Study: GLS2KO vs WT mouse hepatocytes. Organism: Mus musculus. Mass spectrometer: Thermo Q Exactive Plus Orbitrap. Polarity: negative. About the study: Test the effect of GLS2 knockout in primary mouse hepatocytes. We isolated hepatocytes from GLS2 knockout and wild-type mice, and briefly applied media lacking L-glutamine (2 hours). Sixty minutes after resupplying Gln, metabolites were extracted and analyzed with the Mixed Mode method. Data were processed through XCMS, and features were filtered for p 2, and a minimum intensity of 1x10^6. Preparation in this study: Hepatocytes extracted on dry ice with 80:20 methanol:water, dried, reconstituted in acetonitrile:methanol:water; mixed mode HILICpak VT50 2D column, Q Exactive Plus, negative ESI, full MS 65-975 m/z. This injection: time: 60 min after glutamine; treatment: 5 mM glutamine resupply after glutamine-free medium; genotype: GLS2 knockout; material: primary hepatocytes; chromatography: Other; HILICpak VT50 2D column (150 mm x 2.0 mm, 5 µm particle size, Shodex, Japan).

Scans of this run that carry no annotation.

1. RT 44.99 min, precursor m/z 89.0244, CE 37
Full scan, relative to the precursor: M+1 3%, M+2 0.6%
m/z 54.4512/13, 71.0139/29, 71.8362/13, 73.2119/13, 73.2999/21, 73.5618/15, 87.0090/19, 89.0245/999.

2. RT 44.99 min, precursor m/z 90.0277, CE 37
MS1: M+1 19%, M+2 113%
m/z 58.0015/470, 62.6671/513, 72.8842/539, 90.0278/999.

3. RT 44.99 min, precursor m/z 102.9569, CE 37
m/z 50.6051/962, 56.1804/999, 57.5625/980, 59.2216/960, 89.1511/901, 97.1328/853.

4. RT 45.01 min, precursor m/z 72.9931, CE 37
m/z 56.6316/999, 64.7879/948, 67.2948/938.

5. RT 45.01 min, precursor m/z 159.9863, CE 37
m/z 61.9099/81, 61.9883/999, 85.0399/95, 135.1386/88.

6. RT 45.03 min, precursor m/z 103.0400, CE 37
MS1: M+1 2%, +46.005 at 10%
m/z 51.4700/154, 63.2650/144, 71.2121/999, 97.3889/219.

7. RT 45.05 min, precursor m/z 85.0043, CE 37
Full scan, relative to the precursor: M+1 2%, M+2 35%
m/z 72.6074/57, 75.3199/57, 82.2549/57, 85.0044/999.

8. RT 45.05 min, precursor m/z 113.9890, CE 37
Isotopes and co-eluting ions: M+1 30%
m/z 50.7986/893, 54.0091/765, 86.3568/797, 93.5243/950, 100.4339/999.

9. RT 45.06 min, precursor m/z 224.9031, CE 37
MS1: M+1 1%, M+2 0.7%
m/z 126.9052/999, 224.9035/17.

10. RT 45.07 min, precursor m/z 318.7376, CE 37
m/z 56.0576/63, 126.9051/270, 310.0227/72, 318.7382/999.

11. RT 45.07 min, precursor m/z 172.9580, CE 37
m/z 75.0088/999, 111.0814/28, 148.9892/18, 154.9476/382, 172.9578/89.

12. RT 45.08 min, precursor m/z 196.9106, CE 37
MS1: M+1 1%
m/z 59.9751/35, 70.0505/33, 126.9051/999, 196.9108/198.

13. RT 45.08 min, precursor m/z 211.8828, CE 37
m/z 51.8516/67, 54.6793/67, 79.6579/64, 97.7122/64, 118.3904/61, 126.9051/999, 149.4781/58.

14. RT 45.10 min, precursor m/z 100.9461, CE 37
m/z 62.1236/79, 100.9461/999.

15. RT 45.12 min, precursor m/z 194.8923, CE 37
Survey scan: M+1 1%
m/z 126.9051/999, 194.8925/56.

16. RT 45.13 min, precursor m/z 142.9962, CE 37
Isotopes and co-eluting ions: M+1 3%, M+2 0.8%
m/z 55.9403/47, 69.3772/39, 72.5427/59, 75.0087/999, 81.2927/41, 89.7793/46, 91.5198/55, 95.7166/45.

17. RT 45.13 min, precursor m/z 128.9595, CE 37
m/z 64.7695/899, 65.5958/999, 71.3633/860, 71.9699/917, 84.2924/880.

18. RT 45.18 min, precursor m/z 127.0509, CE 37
m/z 126.9051/999.

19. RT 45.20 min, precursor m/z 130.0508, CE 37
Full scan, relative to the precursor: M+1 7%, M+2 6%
m/z 53.1705/874, 73.1349/896, 73.2948/941, 77.5891/863, 88.5869/999, 92.3421/813, 93.1590/928, 93.7051/904.

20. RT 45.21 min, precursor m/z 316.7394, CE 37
m/z 68.9934/23, 112.9857/140, 126.9054/232, 244.2418/27, 279.3039/26, 288.3413/23, 295.7882/27, 316.7397/999.

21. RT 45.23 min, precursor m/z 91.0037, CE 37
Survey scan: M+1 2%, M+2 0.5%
m/z 54.3002/697, 60.1345/719, 66.2813/648, 67.0424/668, 73.4163/999.

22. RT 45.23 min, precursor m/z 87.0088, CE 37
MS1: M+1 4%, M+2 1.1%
m/z 63.8489/800, 66.4099/999, 70.4808/955.

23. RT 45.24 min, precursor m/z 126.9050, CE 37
m/z 126.9051/999.

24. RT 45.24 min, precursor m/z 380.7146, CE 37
m/z 126.9051/999, 245.8024/24, 253.9333/24, 380.7153/121.

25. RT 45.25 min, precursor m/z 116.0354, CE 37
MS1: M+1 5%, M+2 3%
m/z 85.0118/945, 89.0145/999, 116.0349/949.

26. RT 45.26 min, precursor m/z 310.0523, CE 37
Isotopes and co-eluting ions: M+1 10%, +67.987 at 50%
m/z 53.6772/614, 102.0563/999, 157.6166/734.

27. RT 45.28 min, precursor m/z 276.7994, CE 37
m/z 63.9222/18, 126.9051/999, 231.1212/20, 276.7995/833.

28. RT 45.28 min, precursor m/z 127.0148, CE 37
m/z 126.9051/999.

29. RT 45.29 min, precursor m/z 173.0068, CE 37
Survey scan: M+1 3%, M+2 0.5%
m/z 75.0087/999, 89.9171/21, 154.9474/368.

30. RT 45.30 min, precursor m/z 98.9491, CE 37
m/z 50.3911/19, 98.9491/999.
